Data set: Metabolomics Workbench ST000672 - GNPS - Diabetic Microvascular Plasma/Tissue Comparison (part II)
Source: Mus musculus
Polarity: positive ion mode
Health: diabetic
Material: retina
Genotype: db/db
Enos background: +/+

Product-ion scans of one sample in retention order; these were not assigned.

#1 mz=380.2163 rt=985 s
strong (>30%): 102.128 279.093 380.216
medium (5-30%): 88.114 195.123 201.047 259.937 297.156 320.004 363.309
weak (<5%): 60.084 84.083 319.885

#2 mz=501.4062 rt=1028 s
strong (>30%): 501.409
medium (5-30%): 88.114 102.128 413.263
weak (<5%): 111.090 132.134 323.232 375.970 381.183 414.306 441.086 441.118 484.370

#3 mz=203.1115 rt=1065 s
strong (>30%): 82.999 101.009 143.055 203.112
medium (5-30%): 101.951 102.093 102.129 125.025 143.018 161.067 161.097 161.967 184.969
weak (<5%): 60.047 119.022 167.972 186.078 186.113

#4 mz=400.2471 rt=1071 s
strong (>30%): 88.113 400.249
medium (5-30%): 271.155 383.278
weak (<5%): 165.089

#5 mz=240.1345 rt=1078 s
strong (>30%): 127.087 240.136
medium (5-30%): 85.041 149.024 195.121 198.092 223.116
weak (<5%): 84.080 85.082 88.114 111.053 153.102 155.111 156.078 180.975 198.120 205.081 223.158

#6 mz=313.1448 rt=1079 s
strong (>30%): 91.056 149.023 313.144
medium (5-30%): 65.043 205.086 296.226
weak (<5%): 88.116 170.115 183.108 205.106 212.137 226.153 234.889 234.930 252.911 296.162 296.198

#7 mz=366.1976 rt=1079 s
strong (>30%): 88.113 279.093 366.201
medium (5-30%): 201.048 223.109 282.180
weak (<5%): 200.015 265.124 283.140 314.927 324.192 331.955

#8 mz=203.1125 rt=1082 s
strong (>30%): 82.999 101.009 143.055 203.112
medium (5-30%): 102.093 143.019 186.112
weak (<5%): 84.002 101.950 102.128 102.969 125.024 161.063 161.093 185.086

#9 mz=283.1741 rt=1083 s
strong (>30%): 102.969 114.962 162.990 163.025
medium (5-30%): 127.088 153.075 154.099 161.003 171.024 180.976 196.146 198.161 223.011 223.048 223.081 227.084 241.162 265.212

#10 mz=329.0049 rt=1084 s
strong (>30%): 98.985 174.992 252.996 329.006
medium (5-30%): 176.990 251.001 270.145 294.208 310.891 312.187
weak (<5%): 59.064 80.975 88.113 102.128 250.870 262.984 284.176 312.325

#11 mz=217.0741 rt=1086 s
strong (>30%): 98.976 157.017
medium (5-30%): 54.989 100.074 114.922 158.013 180.980 200.136
weak (<5%): 71.960 88.112 138.948 155.067 158.077 173.083 198.976 198.984

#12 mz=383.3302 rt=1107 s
strong (>30%): 383.331
medium (5-30%): 130.933 172.980 322.991
weak (<5%): 88.113 112.923 174.922 180.977 190.992 216.969 218.913 218.948 234.981 256.963 260.956 262.904 278.969 339.004

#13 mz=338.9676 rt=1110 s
strong (>30%): 98.976 158.996 219.017 256.964 338.966
medium (5-30%): 102.128 154.935 159.034 172.942 174.939 216.976 218.944 219.053 238.163 260.960 278.966 279.040 279.076

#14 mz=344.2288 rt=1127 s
strong (>30%): 327.008 327.078
medium (5-30%): 98.985 174.992 215.026 250.999 327.201 344.231
weak (<5%): 152.062 251.048

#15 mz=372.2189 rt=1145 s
strong (>30%): 355.108
medium (5-30%): 59.064 88.113 102.128 355.192 355.228
weak (<5%): 100.112 250.999 327.007

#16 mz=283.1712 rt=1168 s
strong (>30%): 102.969 114.961 162.989 163.025 223.048
medium (5-30%): 88.113 96.952 127.086 154.099 171.022 181.100 196.145 198.122 223.009 223.084 224.098 227.085 265.175
